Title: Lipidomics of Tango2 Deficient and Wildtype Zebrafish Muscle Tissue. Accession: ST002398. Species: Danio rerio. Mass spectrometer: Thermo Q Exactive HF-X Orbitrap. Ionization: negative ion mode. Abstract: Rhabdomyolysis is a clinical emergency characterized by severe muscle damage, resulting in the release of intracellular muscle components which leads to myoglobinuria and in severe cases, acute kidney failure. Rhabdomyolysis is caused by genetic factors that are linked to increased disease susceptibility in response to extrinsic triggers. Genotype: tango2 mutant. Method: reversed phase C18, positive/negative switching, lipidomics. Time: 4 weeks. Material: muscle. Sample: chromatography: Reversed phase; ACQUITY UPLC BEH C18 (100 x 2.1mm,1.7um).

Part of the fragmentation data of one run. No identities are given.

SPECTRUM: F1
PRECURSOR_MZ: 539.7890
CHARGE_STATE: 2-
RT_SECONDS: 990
215.314   100% / 146.938   49% /
190.929   21% / 60.848   20% /
187.942   20% / 102.948   20% /
280.870   20% / 236.880   19% /
174.878   18% / 218.869   10%
$$$$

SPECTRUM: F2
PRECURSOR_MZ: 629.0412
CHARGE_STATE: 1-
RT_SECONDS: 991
629.040   100% / 60.937   5% /
609.035   3% / 333.744   2% /
323.316   2% / 100.038   2%
$$$$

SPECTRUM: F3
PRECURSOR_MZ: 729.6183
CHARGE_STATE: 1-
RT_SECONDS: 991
60.932   100% / 60.936   85% /
94.105   53% / 146.989   50%
$$$$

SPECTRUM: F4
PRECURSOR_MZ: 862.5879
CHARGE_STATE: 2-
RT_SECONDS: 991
219.101   100% / 60.583   47% /
612.284   34% / 569.270   33% /
314.891   32% / 245.100   30% /
201.170   29% / 134.549   27% /
60.072   26%
$$$$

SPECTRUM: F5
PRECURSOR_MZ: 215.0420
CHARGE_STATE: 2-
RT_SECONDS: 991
125.873   100% / 182.859   33% /
194.988   30% / 157.863   30% /
166.992   20% / 218.117   18% /
128.995   10% / 126.880   7% /
197.118   5% / 195.007   5%
$$$$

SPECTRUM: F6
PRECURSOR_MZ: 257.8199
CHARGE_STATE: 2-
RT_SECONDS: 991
221.843   100% / 219.846   47% /
203.832   2%
$$$$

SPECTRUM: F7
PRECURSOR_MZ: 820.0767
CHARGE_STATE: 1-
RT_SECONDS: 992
215.969   100% / 820.083   52% /
591.117   10% / 367.869   10% /
388.124   10% / 415.248   9% /
396.137   9%
$$$$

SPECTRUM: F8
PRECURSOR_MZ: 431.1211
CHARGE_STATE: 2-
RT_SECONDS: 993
231.075   100% / 199.038   76% /
173.058   44% / 215.771   33% /
431.116   20% / 411.003   13% /
390.992   11% / 171.057   7% /
301.703   7% / 60.778   6%
$$$$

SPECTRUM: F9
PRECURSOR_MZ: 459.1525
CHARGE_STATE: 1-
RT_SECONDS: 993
245.091   100% / 459.152   32% /
218.041   13% / 439.002   3% /
399.000   2%
$$$$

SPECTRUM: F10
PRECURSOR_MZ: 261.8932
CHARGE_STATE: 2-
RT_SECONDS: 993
219.846   100% / 160.842   73% /
261.893   48% / 246.870   40% /
228.903   21% / 242.919   19% /
223.840   19% / 153.868   13% /
225.799   11% / 99.925   10%
$$$$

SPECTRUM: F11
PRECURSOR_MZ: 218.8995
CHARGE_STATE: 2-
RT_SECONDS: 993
160.842   100% / 174.989   55% /
199.001   33% / 158.893   29% /
170.987   27% / 198.982   23% /
178.992   20% / 142.897   16% /
186.888   15% / 201.836   15%
$$$$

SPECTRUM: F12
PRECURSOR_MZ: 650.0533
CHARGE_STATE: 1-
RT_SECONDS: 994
650.050   100% / 213.014   17% /
435.023   8% / 436.025   6% /
348.017   5% / 485.303   4% /
526.128   4% / 434.832   4% /
104.034   3% / 387.027   3%
$$$$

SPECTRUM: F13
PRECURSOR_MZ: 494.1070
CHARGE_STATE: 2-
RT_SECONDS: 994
222.851   100% / 458.130   68% /
218.156   53% / 220.853   45% /
456.135   32% / 204.839   26% /
494.108   19% / 60.614   18% /
202.886   14% / 64.503   11%
$$$$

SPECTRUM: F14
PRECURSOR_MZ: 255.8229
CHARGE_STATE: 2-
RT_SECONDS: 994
219.846   100%
$$$$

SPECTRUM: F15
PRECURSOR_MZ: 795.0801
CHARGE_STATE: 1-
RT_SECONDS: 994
218.923   100% / 795.077   80% /
607.873   28% / 213.015   25% /
505.498   22% / 286.224   21% /
391.182   20% / 331.411   20% /
273.018   19% / 246.818   19%
$$$$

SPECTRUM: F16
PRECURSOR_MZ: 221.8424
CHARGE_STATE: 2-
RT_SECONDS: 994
221.843   100% / 162.839   36% /
176.837   6% / 161.894   3% /
203.832   2% / 218.919   2% /
121.028   2% / 118.899   2% /
99.925   2% / 145.898   1%
$$$$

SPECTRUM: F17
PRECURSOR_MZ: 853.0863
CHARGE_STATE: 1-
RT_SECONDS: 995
215.341   100% / 853.091   47% /
60.846   17% / 213.015   10% /
147.356   9% / 60.849   8% /
174.608   8% / 153.266   7% /
154.658   7%
$$$$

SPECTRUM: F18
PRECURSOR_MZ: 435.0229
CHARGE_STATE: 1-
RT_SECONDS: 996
435.024   100% / 215.934   4% /
327.005   2% / 415.017   2% /
347.013   2% / 374.990   2% /
215.902   1% / 395.006   1% /
215.962   1% / 215.871   1%
$$$$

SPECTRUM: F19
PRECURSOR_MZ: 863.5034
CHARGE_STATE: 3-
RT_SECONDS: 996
435.019   100% / 702.138   84%
$$$$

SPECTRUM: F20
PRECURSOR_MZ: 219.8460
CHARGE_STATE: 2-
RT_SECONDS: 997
219.846   100% / 160.842   25% /
159.894   2% / 129.867   2% /
143.898   2% / 202.888   2% /
158.886   1% / 201.835   1% /
187.888   1% / 184.876   1%
$$$$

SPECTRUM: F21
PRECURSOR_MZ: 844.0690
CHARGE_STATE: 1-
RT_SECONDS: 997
301.703   100% / 701.998   60% /
60.935   57% / 60.938   52% /
703.245   40% / 326.720   40% /
353.823   37% / 517.972   36% /
115.920   34% / 179.942   32%
$$$$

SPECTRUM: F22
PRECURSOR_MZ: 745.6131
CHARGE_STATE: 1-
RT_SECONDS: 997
60.937   100% / 704.962   99% /
301.710   94% / 704.833   89% /
60.940   58% / 167.077   50% /
688.489   47%
$$$$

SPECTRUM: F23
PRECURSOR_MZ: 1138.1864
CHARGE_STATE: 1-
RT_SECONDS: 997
1138.195   100% / 849.679   28% /
523.361   24% / 1081.004   21%
$$$$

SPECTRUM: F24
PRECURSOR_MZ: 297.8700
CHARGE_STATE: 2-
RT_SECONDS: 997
261.893   100% / 219.846   42% /
260.885   27% / 246.869   20% /
228.903   5% / 242.920   4% /
217.427   3% / 297.871   3% /
217.401   3% / 134.895   3%
$$$$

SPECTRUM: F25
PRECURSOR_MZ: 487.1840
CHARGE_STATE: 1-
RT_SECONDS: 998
259.107   100% / 73.040   72% /
487.184   65% / 173.058   11% /
60.936   6% / 85.040   5% /
466.995   5% / 301.120   4% /
119.884   4%
$$$$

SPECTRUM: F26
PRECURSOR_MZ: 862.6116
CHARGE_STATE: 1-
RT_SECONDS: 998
219.090   100% / 213.014   47% /
143.964   20%
$$$$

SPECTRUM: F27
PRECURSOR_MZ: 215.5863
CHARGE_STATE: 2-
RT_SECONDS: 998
125.873   100% / 157.863   29% /
182.860   11% / 194.987   11% /
126.880   9% / 166.992   6% /
219.083   4% / 128.995   4% /
122.893   4% / 197.118   3%
$$$$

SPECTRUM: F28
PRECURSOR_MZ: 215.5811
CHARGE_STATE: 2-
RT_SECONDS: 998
125.873   100% / 157.863   27% /
194.988   13% / 182.860   9% /
166.993   8% / 126.881   7% /
219.087   7% / 170.871   4% /
128.996   4% / 195.006   3%
$$$$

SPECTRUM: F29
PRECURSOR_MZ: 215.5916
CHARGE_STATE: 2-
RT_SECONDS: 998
125.873   100% / 157.863   30% /
194.987   12% / 126.880   9% /
166.993   8% / 182.859   8% /
219.068   5% / 170.870   4% /
128.995   4% / 122.894   3%
$$$$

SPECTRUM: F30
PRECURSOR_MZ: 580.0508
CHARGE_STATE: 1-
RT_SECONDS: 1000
580.051   100% / 367.036   10% /
60.936   2% / 301.704   2% /
559.036   2% / 560.046   2% /
491.048   1% / 473.921   1% /
271.743   1% / 179.119   1%
$$$$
